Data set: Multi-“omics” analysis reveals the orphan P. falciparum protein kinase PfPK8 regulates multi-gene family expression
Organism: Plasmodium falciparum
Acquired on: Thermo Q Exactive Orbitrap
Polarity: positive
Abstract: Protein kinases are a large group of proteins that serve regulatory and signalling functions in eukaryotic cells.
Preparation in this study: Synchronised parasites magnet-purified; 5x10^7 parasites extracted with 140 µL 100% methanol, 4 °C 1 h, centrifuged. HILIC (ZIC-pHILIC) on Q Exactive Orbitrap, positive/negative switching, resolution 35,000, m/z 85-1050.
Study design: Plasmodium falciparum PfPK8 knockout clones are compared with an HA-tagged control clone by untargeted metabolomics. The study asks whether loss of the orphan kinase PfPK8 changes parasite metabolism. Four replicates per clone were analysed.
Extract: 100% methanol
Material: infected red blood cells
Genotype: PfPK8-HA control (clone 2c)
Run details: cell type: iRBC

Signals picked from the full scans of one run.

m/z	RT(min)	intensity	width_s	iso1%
87.624	5.05	4.3e6	138	-
145.097	5.05	1.7e6	45	-
635.544	5.05	1.6e6	49	-
87.400	5.07	3.1e6	11	-
637.560	5.07	2.8e6	58	-
760.701	5.07	1.9e6	15	-
612.556	5.13	1.0e7	101	-
212.095	5.19	6.0e6	104	-
636.556	5.19	4.6e6	88	-
639.575	5.19	3.9e6	98	-
634.540	5.19	3.3e6	74	-
118.086	5.19	1.8e6	106	-
376.342	5.21	1.5e7	64	-
791.628	5.21	2.5e6	137	-
613.560	5.27	4.3e6	101	31
610.541	5.27	3.7e6	77	43
87.400	5.27	2.9e6	10	-
332.288	5.27	2.8e6	40	-
760.770	5.27	1.5e6	15	-
339.345	5.30	1.4e6	62	-
87.400	5.33	2.5e6	4	-
343.197	5.38	1.5e6	30	-
331.284	5.39	9.5e6	65	-
359.315	5.39	9.2e6	64	20
341.305	5.39	2.8e6	54	-
283.283	5.39	2.3e6	67	-
638.572	5.46	7.7e6	103	-
760.730	5.46	3.1e6	91	-
764.603	5.47	2.1e6	115	-
87.735	5.47	2.1e6	7	-
87.400	5.49	2.8e6	11	-
87.735	5.55	1.9e6	16	-
760.700	5.64	1.9e6	15	-
256.263	5.85	3.3e6	76	23
641.591	5.97	2.5e6	120	-
87.400	6.13	1.6e6	4	-
640.587	6.17	5.7e6	126	-
87.400	6.19	1.6e6	10	-
417.198	6.46	2.7e6	68	-
87.624	6.48	2.6e6	36	-
790.557	7.19	1.7e6	76	48
815.698	7.57	9.6e6	36	47
813.684	7.59	1.5e7	34	51
811.669	7.59	3.0e6	27	50
788.673	7.60	1.5e6	24	31
787.669	7.65	4.6e6	27	-
785.653	7.65	1.7e6	23	44
731.606	7.68	4.5e6	11	42
703.575	7.70	3.5e7	8	42
215.175	7.70	2.7e6	32	-
729.590	7.70	1.5e6	9	-
243.170	7.72	4.8e6	9	12
689.559	7.72	3.0e6	7	40
701.559	7.72	2.7e6	7	47
675.543	7.73	3.1e6	6	40
401.265	7.73	3.0e6	85	21
300.290	7.73	1.9e6	6	-
387.249	7.75	8.1e7	6	20
441.343	7.75	4.2e6	7	14
216.159	7.75	3.0e6	6	9
613.418	7.75	2.7e6	6	36
442.324	7.75	2.6e6	6	26
329.243	7.75	2.5e6	6	-
298.347	7.76	5.1e6	6	24
469.339	7.76	4.6e6	6	-
454.294	7.76	2.1e6	4	-
601.336	7.76	2.1e6	6	28
524.371	7.76	2.0e6	7	38
453.343	7.78	3.1e8	6	27
679.511	7.78	2.5e8	6	42
470.370	7.78	5.8e7	6	28
227.175	7.78	4.3e7	5	14
696.538	7.78	2.9e7	6	43
242.284	7.78	5.4e6	6	14
701.493	7.78	2.7e6	4	30
151.096	7.78	2.4e6	4	-
355.063	7.78	2.4e6	6	27
598.416	7.78	2.2e6	5	44
272.197	7.78	1.9e6	5	-
466.329	7.78	1.8e6	6	-
905.678	7.78	1.8e6	4	-
597.434	7.78	1.8e6	5	-
124.087	7.78	1.7e6	5	-
451.327	7.78	1.6e6	4	-
326.378	7.78	1.5e6	5	-
340.259	7.79	2.4e8	6	41
332.331	7.79	2.0e7	7	25
530.282	7.79	1.7e7	7	28
453.845	7.79	1.6e7	6	6
371.265	7.79	8.7e6	5	20
247.166	7.79	4.7e6	5	8
372.249	7.79	3.5e6	6	36
231.170	7.79	3.2e6	5	-
485.332	7.79	2.7e6	6	34
496.340	7.79	2.6e6	6	39
302.306	7.79	2.3e6	7	-
412.796	7.79	2.3e6	7	-
299.220	7.79	2.2e6	7	-
348.257	7.79	2.1e6	7	52
356.255	7.79	2.0e6	6	64
412.304	7.79	1.9e6	5	-
636.334	7.79	1.8e6	6	30
480.345	7.79	1.6e6	7	45
244.154	7.79	1.5e6	7	-
334.260	7.79	1.5e6	4	-
229.155	7.79	1.5e6	7	-
482.360	7.79	1.4e6	6	-
476.250	7.81	9.1e6	7	30
123.055	7.81	7.5e6	5	5
298.097	7.81	4.9e6	6	17
276.728	7.81	3.6e6	6	39
331.254	7.81	1.8e6	7	37
299.711	7.81	1.4e6	5	-
304.300	7.82	5.6e6	27	28
170.081	8.20	9.3e6	11	8
417.198	8.32	3.0e6	70	-
302.150	8.62	2.7e6	36	18
261.088	8.73	2.9e6	42	-
215.139	8.73	1.4e6	47	13
499.187	8.93	2.7e6	82	-
239.085	9.06	3.2e6	4	-
615.404	9.12	6.6e6	15	39
239.079	9.12	5.2e6	9	8
698.313	9.17	2.2e6	13	35
222.116	9.18	2.1e7	14	11
460.214	9.18	1.2e7	13	23
239.080	9.25	6.1e6	4	-
239.138	9.25	3.7e6	7	-
239.073	9.36	5.1e6	8	-
239.131	9.41	8.3e6	12	-
477.277	9.41	2.0e6	12	-
239.065	9.44	1.9e6	29	-
239.080	9.49	9.3e6	13	-
477.133	9.49	2.3e6	12	17
239.202	9.63	1.4e6	12	-
239.131	9.72	1.1e7	8	8
477.278	9.72	2.7e6	19	20
477.148	9.72	1.9e6	14	-
343.198	9.75	1.9e6	21	25
239.079	9.77	7.4e6	5	-
239.073	9.80	6.6e6	9	-
239.126	9.85	7.1e6	8	-
477.133	9.86	2.7e6	17	-
270.315	9.86	2.3e6	52	26
239.202	9.88	1.6e6	20	-
342.169	9.88	1.5e6	109	-
373.233	9.89	3.9e6	53	-
239.059	9.91	2.4e6	10	-
477.147	9.91	1.9e6	15	-
239.080	9.97	1.1e7	16	-
239.137	9.97	8.2e6	14	9
130.050	9.99	3.0e6	21	-
477.295	9.99	1.6e6	7	-
417.198	10.00	1.1e7	23	20
239.065	10.00	2.9e6	7	-
239.009	10.00	1.9e6	21	-
239.085	10.03	9.4e6	22	-
655.296	10.08	4.3e6	22	36
137.046	10.14	7.8e7	12	5
375.144	10.14	6.4e6	12	16
239.131	10.16	1.1e7	11	8
239.073	10.16	6.5e6	5	-
239.204	10.17	1.6e6	9	-
166.086	10.22	1.3e7	16	11
239.080	10.22	8.2e6	5	-
239.137	10.22	7.0e6	5	-
120.081	10.22	2.0e6	16	-
404.185	10.25	1.1e7	18	22
239.131	10.28	1.1e7	4	8
239.080	10.34	1.8e7	4	7
239.138	10.41	9.3e6	3	-
477.132	10.41	5.4e6	9	21
239.151	10.41	3.8e6	3	-
477.298	10.41	2.6e6	14	-
477.278	10.46	6.7e6	12	19
956.403	10.46	1.7e6	14	-
239.196	10.46	1.5e6	8	-
241.111	10.48	6.8e6	55	-
239.144	10.48	5.9e6	4	-
1072.452	10.48	2.1e6	21	90
1191.501	10.48	2.0e6	21	-
477.315	10.48	1.8e6	5	-
953.904	10.49	3.4e6	18	-
99.092	10.51	2.0e6	29	-
1073.451	10.52	2.2e6	19	64
477.205	10.54	4.5e8	22	21
715.303	10.54	5.0e7	22	32
953.402	10.54	1.5e7	19	49
450.194	10.54	2.4e6	92	-
239.105	10.55	1.1e9	64	9
834.353	10.55	3.7e6	23	62
477.148	10.58	4.2e6	14	-
1192.501	10.58	2.2e6	21	-
239.131	10.60	2.3e7	7	8
239.085	10.60	1.2e7	14	-
954.903	10.60	1.7e6	20	-
239.146	10.63	4.0e6	7	-
975.384	10.69	1.8e6	109	48
239.138	10.71	5.2e6	5	10
238.115	10.71	1.9e6	17	28
